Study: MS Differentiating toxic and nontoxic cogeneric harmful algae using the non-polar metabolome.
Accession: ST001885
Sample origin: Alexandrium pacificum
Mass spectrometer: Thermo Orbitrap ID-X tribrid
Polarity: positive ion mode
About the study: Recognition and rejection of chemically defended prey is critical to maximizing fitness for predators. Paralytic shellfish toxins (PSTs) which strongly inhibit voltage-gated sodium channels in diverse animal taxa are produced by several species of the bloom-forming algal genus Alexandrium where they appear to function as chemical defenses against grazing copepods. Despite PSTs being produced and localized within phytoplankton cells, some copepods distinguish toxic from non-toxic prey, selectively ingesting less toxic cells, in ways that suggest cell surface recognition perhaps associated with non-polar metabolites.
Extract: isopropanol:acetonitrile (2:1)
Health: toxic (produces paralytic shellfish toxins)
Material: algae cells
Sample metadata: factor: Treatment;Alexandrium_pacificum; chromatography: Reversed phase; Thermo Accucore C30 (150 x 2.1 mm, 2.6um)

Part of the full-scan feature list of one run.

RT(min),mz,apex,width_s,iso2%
0.73,252.144,1.6e6,4,-
0.73,284.047,9.6e5,3,33
0.74,227.139,4.0e6,4,-
0.74,151.035,3.6e6,3,16
0.74,170.066,3.4e6,3,14
0.74,245.113,2.8e6,4,-
0.74,223.989,1.5e6,3,29
0.74,202.180,1.3e6,4,-
0.74,242.000,1.3e6,3,29
0.74,174.149,1.2e6,4,-
0.74,179.074,1.1e6,6,-
0.74,254.987,9.9e5,3,48
0.74,592.372,7.8e5,5,-
0.74,274.018,7.5e5,3,63
0.74,231.971,7.1e5,3,-
0.74,190.056,7.1e5,3,-
0.74,166.086,6.8e5,5,-
0.74,265.016,6.7e5,3,-
0.74,157.058,5.4e5,3,-
0.75,636.398,1.1e6,4,-
0.75,614.385,9.3e5,4,-
0.75,570.359,6.8e5,4,-
0.75,533.340,5.6e5,4,-
0.75,152.036,5.3e5,3,-
0.76,285.145,4.6e6,4,-
0.76,437.236,2.3e6,3,-
0.76,481.262,1.9e6,3,-
0.76,525.288,1.3e6,3,-
0.76,658.411,1.1e6,4,-
0.76,569.314,1.0e6,3,-
0.76,680.424,8.5e5,4,-
0.76,872.542,7.5e5,4,-
0.76,613.341,7.2e5,3,-
0.76,298.012,6.9e5,3,-
0.76,445.288,5.6e5,5,-
0.76,511.327,5.1e5,4,-
0.77,696.438,3.6e6,3,8
0.77,305.157,2.5e6,3,-
0.77,740.464,2.1e6,4,11
0.77,184.032,1.2e6,3,-
0.77,784.490,1.2e6,4,-
0.77,415.254,1.2e6,3,-
0.77,409.183,1.1e6,3,-
0.77,260.113,8.6e5,4,-
0.77,828.516,8.3e5,4,-
0.77,702.438,6.8e5,4,-
0.77,467.301,6.8e5,4,-
0.77,489.314,5.9e5,4,-
0.77,423.275,5.7e5,5,-
0.77,217.105,5.4e5,2,-
0.78,300.202,4.2e6,3,-
0.78,227.057,2.5e6,2,-
0.78,153.034,2.5e6,3,15
0.78,239.149,2.5e6,3,-
0.78,171.044,2.4e6,4,13
0.78,351.066,2.3e6,3,33
0.78,238.086,2.3e6,2,-
0.78,453.845,2.2e6,4,-
0.78,365.157,1.2e6,3,-
0.78,328.233,1.1e6,3,-
0.78,341.037,1.1e6,2,-
0.78,261.131,1.1e6,3,-
0.78,701.494,9.4e5,3,-
0.78,285.025,8.6e5,3,-
0.78,329.134,7.7e5,4,-
0.78,460.312,7.6e5,3,-
0.78,475.325,7.1e5,3,-
0.78,308.041,6.9e5,4,-
0.78,267.014,6.7e5,4,-
0.78,195.123,6.6e5,3,-
0.78,155.154,5.7e5,3,-
0.79,332.129,2.8e6,3,10
0.79,213.091,2.5e6,4,-
0.79,372.259,1.7e6,3,-
0.79,416.285,1.4e6,3,-
0.79,340.259,9.4e5,4,-
0.79,166.065,6.3e5,4,-
0.80,724.570,1.4e6,3,-
0.80,216.123,1.4e6,4,-
0.80,498.401,1.2e6,3,-
0.80,696.538,8.5e5,3,-
0.80,242.139,8.0e5,3,-
0.80,905.680,6.0e5,4,-
0.81,230.139,8.1e5,3,-
0.81,290.160,7.8e5,3,-
0.82,314.196,1.4e6,4,-
0.82,288.181,1.0e6,5,-
0.82,272.149,9.4e5,4,-
0.82,244.154,6.9e5,3,-
0.83,302.196,2.8e6,4,-
0.83,274.165,1.8e6,4,-
0.83,316.212,1.7e6,6,-
0.83,300.181,1.4e6,4,-
0.83,272.186,1.0e6,4,-
0.83,332.170,9.8e5,4,-
0.83,346.186,5.7e5,4,-
0.83,332.207,1.9e6,5,-
0.83,360.202,1.3e6,8,-
0.83,205.122,9.1e5,4,-
0.83,315.180,6.7e5,3,-
0.83,269.138,5.9e5,4,-
0.83,390.212,5.9e5,6,-
0.84,318.191,4.0e6,4,-
0.84,360.238,3.3e6,5,-
0.84,404.264,2.2e6,9,-
0.84,286.201,2.1e6,4,-
0.84,376.233,1.9e6,4,7
0.84,241.143,1.5e6,3,-
0.84,374.217,1.3e6,6,-
0.84,258.170,1.2e6,4,-
0.84,328.212,1.0e6,7,-
0.84,316.175,9.5e5,6,-
0.84,342.228,7.8e5,9,-
0.84,522.364,7.0e5,4,-
0.84,402.212,7.0e5,6,-
0.84,283.154,6.9e5,7,-
0.84,460.254,6.5e5,8,-
0.84,239.128,6.3e5,5,-
0.84,372.202,6.2e5,7,-
0.84,392.228,5.2e5,4,-
0.84,388.197,5.1e5,5,-
0.85,344.207,2.0e6,6,-
0.85,358.222,1.6e6,7,-
0.85,418.244,1.1e6,8,-
0.85,390.249,1.1e6,8,-
0.85,330.191,1.1e6,5,-
0.85,386.217,1.1e6,6,-
0.85,255.159,1.0e6,4,-
0.85,404.228,9.6e5,6,-
0.85,430.244,9.5e5,7,-
0.85,356.243,8.8e5,9,-
0.85,370.222,7.8e5,7,-
0.85,223.133,7.6e5,4,-
0.85,362.217,7.6e5,8,-
0.85,416.228,7.1e5,7,-
0.85,809.523,7.0e5,4,-
0.85,462.270,6.8e5,8,-
0.85,420.259,6.5e5,10,-
0.85,341.196,5.6e5,6,-
0.85,342.191,5.4e5,5,-
0.85,446.238,5.3e5,6,-
0.85,406.244,5.2e5,6,-
0.86,402.249,2.0e6,10,-
0.86,560.343,1.6e6,4,-
0.86,400.233,9.0e5,7,-
0.86,356.207,6.2e5,6,-
0.86,253.143,5.3e5,5,-
0.87,386.254,1.3e6,10,-
0.87,300.217,1.2e6,4,-
0.87,318.227,8.5e5,4,-
0.87,476.285,6.3e5,12,-
0.88,416.264,1.6e6,8,-
0.88,388.233,1.6e6,8,-
0.88,344.243,1.6e6,7,-
0.88,372.238,1.4e6,7,-
0.88,414.249,1.2e6,6,-
0.88,489.269,1.1e6,4,-
0.88,444.259,9.6e5,9,-
0.88,645.413,8.5e5,4,32
0.88,348.238,8.0e5,5,-
0.88,428.264,7.1e5,11,-
0.88,299.185,6.5e5,6,-
0.88,488.285,6.2e5,10,-
0.88,334.222,5.1e5,6,-
0.89,446.275,1.6e6,7,-
0.89,534.327,1.1e6,4,-
0.89,392.264,7.9e5,6,-
0.89,532.312,5.6e5,13,-
0.89,297.170,5.2e5,8,-
0.90,171.149,1.7e6,3,-
0.90,314.233,1.7e6,4,-
0.90,269.175,1.2e6,3,-
0.90,609.436,7.5e5,4,-
0.90,474.270,7.0e5,9,-
0.90,384.238,5.9e5,8,-
0.91,388.269,2.0e6,10,-
0.91,432.259,1.3e6,10,-
0.91,474.306,1.1e6,14,-
0.91,418.280,1.0e6,9,-
0.91,358.259,9.5e5,14,-
0.91,370.259,7.9e5,8,-
0.91,490.301,7.7e5,13,-
0.91,345.272,7.5e5,3,-
0.91,237.149,5.9e5,7,-
0.92,330.228,2.2e6,4,-
0.92,402.285,9.3e5,18,-
0.92,502.301,7.9e5,11,-
0.93,372.274,1.2e6,11,-
0.93,442.280,7.3e5,13,-
0.93,518.332,6.8e5,14,-
0.94,432.296,1.8e6,6,-
0.94,460.290,1.7e6,8,-
0.94,316.248,1.5e6,4,-
0.94,516.317,7.7e5,12,-
0.95,458.275,9.3e5,12,-
0.95,488.322,9.0e5,17,-
0.95,458.311,8.1e5,15,-
0.95,472.290,7.6e5,12,-
0.95,442.316,6.8e5,17,-
0.95,360.274,5.2e5,7,-
0.95,428.301,9.5e5,10,-
0.95,408.259,6.1e5,4,29
0.96,553.262,2.3e6,4,-
0.96,328.248,1.2e6,7,-
0.96,400.269,1.1e6,11,-
0.96,531.280,8.3e5,3,-
0.96,618.385,7.4e5,4,-
0.96,414.285,7.4e5,22,-
0.96,462.306,6.7e5,12,-
0.97,374.254,3.6e6,4,-
0.97,346.222,2.7e6,4,-
0.97,430.280,1.6e6,12,-
0.97,416.301,1.2e6,8,-
0.97,448.290,7.4e5,12,-
0.97,486.306,7.1e5,12,-
0.97,384.274,6.4e5,13,-
0.97,283.190,6.2e5,7,-
0.97,667.434,5.9e5,4,35
0.98,573.411,3.1e6,4,-
0.98,550.335,2.3e6,4,-
0.98,685.444,1.6e6,4,32
0.98,588.374,1.6e6,4,-
0.98,502.337,7.8e5,13,-
0.98,631.457,7.1e5,4,-
0.98,1049.771,6.6e5,3,25
0.99,286.238,7.1e5,3,-
1.01,500.322,6.1e5,14,-
1.01,504.317,5.9e5,14,-
1.02,342.264,1.3e6,7,-
1.02,199.180,1.2e6,3,-
1.02,384.311,6.2e5,8,-
1.02,297.206,5.9e5,7,-
1.03,386.290,1.6e6,5,-
1.03,444.296,1.2e6,14,-
1.03,428.337,6.7e5,5,-
1.03,486.342,6.4e5,17,-
1.04,965.713,6.9e5,3,-
1.05,649.467,1.2e6,4,-
1.05,671.449,6.7e5,5,-
1.06,488.358,9.2e5,5,-
1.06,300.253,5.6e5,5,-
1.07,393.286,3.8e6,4,-
1.07,446.311,2.8e6,4,-
1.07,421.317,2.6e6,4,-
1.07,376.259,2.2e6,4,-
1.07,608.328,6.5e5,3,-
1.07,383.243,6.4e5,4,-
1.07,502.374,5.3e5,5,-
1.08,340.212,7.8e5,3,-
1.08,472.327,7.4e5,14,-
1.08,351.217,7.3e5,4,-
1.09,269.295,1.6e6,3,-
1.09,356.280,6.8e5,22,-
1.09,444.332,6.2e5,14,-
1.09,402.321,5.3e5,7,-
1.10,646.437,9.4e5,3,-
1.10,430.316,7.7e5,19,-
1.10,690.463,6.3e5,3,-
1.10,330.264,6.3e5,5,-
1.11,602.411,1.5e6,4,9
1.12,470.332,2.6e6,3,-
1.12,514.359,2.5e6,3,-
1.12,558.385,2.3e6,3,-
1.13,426.306,2.0e6,3,-
1.13,382.280,1.2e6,4,-
1.13,410.311,7.8e5,3,-
1.15,502.316,4.2e6,3,5
1.15,516.332,1.5e6,3,-
1.15,437.193,1.2e6,4,-
1.15,459.249,9.9e5,4,-
1.15,702.494,7.8e5,3,-
1.15,503.312,6.1e5,4,-
1.15,1069.716,5.9e5,5,36
1.15,488.301,5.9e5,4,-
1.15,400.342,5.6e5,5,-
1.16,358.295,2.1e6,4,-
1.17,313.237,5.2e5,4,-
1.18,384.274,8.0e5,5,-
1.18,503.227,6.5e5,3,106
1.18,244.264,6.2e5,3,-
1.18,432.251,1.8e6,3,-
1.18,387.193,1.1e6,3,-
1.19,314.269,9.4e5,3,-
1.19,269.211,5.3e5,3,-
1.23,690.370,2.5e6,3,6
1.23,337.237,7.1e5,8,-
1.23,277.180,6.1e5,8,-
1.24,785.481,7.0e5,3,-
1.25,370.295,9.3e5,6,-
1.27,1143.640,1.3e6,4,22
1.27,458.348,5.8e5,12,-
1.28,1121.659,1.9e6,4,19
1.28,1138.685,7.0e5,3,-
1.30,414.321,1.7e6,8,-
1.30,313.201,7.9e5,3,-
1.30,400.306,1.9e6,4,-
1.30,309.206,1.6e6,3,-
1.30,281.175,1.1e6,3,-
1.30,349.199,8.7e5,3,-
1.30,249.149,6.5e5,3,-
1.32,697.341,1.3e6,4,7
1.32,428.337,1.1e6,6,-
1.32,1069.716,8.6e5,4,24
1.32,720.417,5.1e5,3,-
1.33,328.285,5.4e5,7,-
1.34,304.300,4.1e6,3,2
1.34,510.342,7.3e5,3,-
1.34,958.552,5.6e5,4,24
1.35,800.604,9.6e5,2,-
1.35,354.285,6.8e5,3,-
1.35,814.619,5.5e5,3,-
1.36,474.342,8.8e5,4,-
1.39,342.300,9.9e5,4,-
1.39,297.242,7.0e5,4,-
1.39,384.347,5.9e5,4,-
1.40,233.111,1.7e6,3,6
1.41,492.353,1.4e6,3,-
1.41,297.326,1.3e6,3,-
1.43,533.272,2.6e6,3,-
1.43,556.348,1.3e6,3,-
1.43,349.237,1.2e6,3,-
1.43,372.311,8.5e5,6,-
1.44,462.343,4.4e6,3,7
1.44,462.321,1.2e6,4,-
1.44,399.253,7.1e5,3,-
1.44,439.245,7.0e5,4,-
1.45,674.469,7.1e5,4,-
1.46,630.442,1.1e6,3,-
1.47,542.390,1.8e6,3,-
1.47,586.416,1.6e6,3,-
1.48,498.364,1.6e6,3,-
1.49,454.337,1.0e6,3,-
1.49,410.311,9.2e5,3,-
1.49,438.342,7.0e5,3,-
1.49,472.363,5.6e5,24,-
1.49,394.316,5.4e5,3,-
1.50,718.401,1.9e6,3,8
1.51,506.369,8.2e5,3,-
1.52,536.358,3.1e6,3,5
1.52,398.326,1.7e6,4,-
1.52,332.331,9.3e5,3,-
1.53,479.261,2.7e6,3,-
1.53,335.258,1.0e6,3,-
1.53,544.384,8.0e5,4,-
1.53,342.300,7.7e5,4,-
1.54,400.342,2.0e6,4,-
1.54,535.288,2.0e6,3,-
1.54,351.253,1.3e6,3,-
1.54,558.364,8.3e5,3,-
1.54,512.358,7.8e5,3,-
1.54,388.212,5.8e5,4,-
1.55,368.292,8.2e5,3,-
1.55,355.284,6.1e5,3,-
1.55,386.326,5.8e5,6,-
1.56,267.172,2.7e6,3,-
1.56,354.277,1.1e6,3,-
1.56,303.195,8.3e5,4,-
1.56,348.253,6.8e5,3,-
1.57,400.306,1.4e6,4,-
1.57,646.326,5.5e5,4,-
1.58,384.274,1.3e6,4,-
1.59,426.321,5.6e5,3,-
1.59,456.368,5.5e5,22,-
1.60,332.331,2.1e6,3,3
1.62,412.306,1.3e6,3,-
1.62,454.353,6.0e5,3,-
1.64,414.321,1.5e6,3,-
1.65,500.371,4.2e6,3,-
1.65,385.270,1.7e6,3,-
1.65,249.185,1.6e6,3,-
1.65,295.190,1.4e6,3,-
1.65,703.439,1.0e6,3,-
1.65,444.308,2.0e6,3,-
1.66,421.233,7.7e5,3,-
1.67,748.542,5.4e5,3,-
1.68,476.358,2.1e6,3,6
1.68,301.141,1.9e6,3,-
1.68,205.086,1.9e6,3,-
1.68,708.489,5.7e5,3,-
1.68,324.217,5.6e5,3,-
1.69,704.516,1.0e6,3,-
1.69,664.463,6.4e5,3,-
1.70,660.489,1.9e6,3,7
1.70,353.269,6.9e5,4,-
1.70,305.211,6.5e5,4,-
1.70,576.410,6.5e5,3,-
1.70,620.437,6.0e5,3,-
1.71,616.463,4.1e6,3,6
1.72,584.356,3.4e6,3,7
1.73,556.348,2.6e6,3,-
1.73,489.340,7.7e5,3,-
1.73,488.358,7.2e5,4,-
1.73,416.337,6.2e5,3,-
1.73,561.304,5.6e5,3,-
1.74,423.332,2.3e6,3,5
1.74,354.264,2.2e6,3,-
1.74,512.416,1.4e6,3,-
1.75,445.313,2.3e6,3,4
1.75,466.410,2.1e6,3,-
1.75,480.426,6.4e5,3,-
